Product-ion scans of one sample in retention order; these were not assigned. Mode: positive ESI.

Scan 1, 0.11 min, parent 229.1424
129.097 319 / 141.148 52 / 147.104 384 / 187.138 33 / 193.157 130 / 197.042 41 / 211.175 999

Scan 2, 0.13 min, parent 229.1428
83.068 33 / 88.105 44 / 111.075 65 / 129.042 342 / 141.126 42 / 147.017 404 / 193.092 121 / 197.022 33 / 211.136 999

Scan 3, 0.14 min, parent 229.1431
83.112 38 / 88.124 51 / 111.127 54 / 129.087 333 / 141.105 46 / 147.089 377 / 193.119 110 / 197.051 40 / 211.114 999

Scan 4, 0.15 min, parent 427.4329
338.881 50 / 339.763 999 / 395.461 919 / 396.187 283 / 413.412 110

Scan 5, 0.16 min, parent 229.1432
83.099 40 / 111.088 53 / 129.092 319 / 141.100 46 / 147.058 386 / 193.124 116 / 197.029 45 / 211.148 999

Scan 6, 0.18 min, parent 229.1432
88.103 44 / 111.101 76 / 129.062 322 / 141.100 51 / 147.064 386 / 193.111 117 / 197.037 37 / 211.109 999

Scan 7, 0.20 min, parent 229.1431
111.115 59 / 129.085 316 / 141.137 44 / 147.083 390 / 193.154 124 / 197.034 41 / 211.144 999

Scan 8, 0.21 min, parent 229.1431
111.131 58 / 129.110 330 / 141.127 42 / 147.090 404 / 193.162 120 / 197.081 41 / 211.171 999

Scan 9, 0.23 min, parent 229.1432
88.115 46 / 111.062 51 / 129.063 320 / 141.089 48 / 147.039 393 / 193.100 121 / 197.103 47 / 211.117 999

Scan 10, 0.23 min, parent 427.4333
338.773 35 / 339.730 999 / 395.388 480 / 396.001 591 / 413.409 115

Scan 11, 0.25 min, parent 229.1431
88.122 44 / 111.055 54 / 129.071 316 / 141.066 38 / 147.065 382 / 193.097 116 / 196.998 53 / 211.119 999

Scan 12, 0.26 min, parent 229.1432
83.105 37 / 88.098 41 / 111.055 52 / 129.080 323 / 141.095 47 / 147.048 383 / 193.116 122 / 196.985 40 / 211.111 999

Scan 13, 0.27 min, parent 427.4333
340.122 371 / 395.395 999 / 396.125 371 / 413.467 127

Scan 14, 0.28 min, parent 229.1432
111.110 57 / 129.108 332 / 141.138 43 / 147.115 368 / 193.145 106 / 197.111 45 / 211.168 999

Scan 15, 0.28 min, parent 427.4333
339.728 999 / 395.269 537 / 396.003 597 / 413.420 104

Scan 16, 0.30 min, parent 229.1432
83.093 38 / 111.088 62 / 129.094 319 / 141.115 45 / 147.055 387 / 193.130 118 / 197.059 47 / 211.108 999

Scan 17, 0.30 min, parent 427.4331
338.812 32 / 339.733 999 / 357.443 110 / 395.387 879 / 396.117 307 / 413.362 112

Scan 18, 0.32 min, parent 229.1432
111.130 62 / 129.077 309 / 141.088 40 / 147.076 390 / 193.122 113 / 197.002 57 / 211.134 999

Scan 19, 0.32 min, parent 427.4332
271.214 31 / 340.041 999 / 396.131 667 / 413.404 215

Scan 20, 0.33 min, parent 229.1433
83.120 43 / 88.118 48 / 111.090 59 / 129.085 306 / 141.101 41 / 147.083 360 / 193.101 107 / 197.101 49 / 211.128 999

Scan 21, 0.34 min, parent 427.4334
271.241 64 / 340.185 999 / 381.374 38 / 396.179 934 / 413.497 440

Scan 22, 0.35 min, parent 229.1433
83.082 37 / 88.071 45 / 111.072 58 / 129.056 312 / 141.083 39 / 147.079 410 / 193.095 116 / 196.979 46 / 211.099 999

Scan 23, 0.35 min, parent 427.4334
271.188 55 / 340.129 999 / 381.278 36 / 396.129 982 / 413.408 341

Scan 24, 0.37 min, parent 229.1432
111.087 52 / 129.077 294 / 141.097 45 / 147.091 402 / 193.121 121 / 197.028 45 / 211.137 999

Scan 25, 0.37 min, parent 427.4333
271.247 56 / 340.182 959 / 381.314 41 / 396.189 999

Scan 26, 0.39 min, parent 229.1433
88.120 38 / 111.066 57 / 129.068 322 / 141.118 47 / 147.072 383 / 193.102 131 / 197.027 43 / 211.132 999

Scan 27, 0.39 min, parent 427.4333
271.211 37 / 340.041 999 / 396.126 648 / 413.411 210

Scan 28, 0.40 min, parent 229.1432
83.109 37 / 111.100 66 / 129.073 326 / 141.116 41 / 147.082 368 / 193.116 118 / 197.060 39 / 211.149 999

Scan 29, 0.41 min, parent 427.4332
338.885 48 / 339.773 999 / 396.187 280 / 413.462 107

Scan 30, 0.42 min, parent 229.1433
83.102 38 / 88.077 55 / 111.077 67 / 129.060 317 / 141.129 40 / 147.057 395 / 193.075 141 / 196.999 47 / 211.087 999

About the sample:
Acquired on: LTQ Orbitrap Velos (Thermo Scientific)
Sample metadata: run type: pooled QC
Dataset: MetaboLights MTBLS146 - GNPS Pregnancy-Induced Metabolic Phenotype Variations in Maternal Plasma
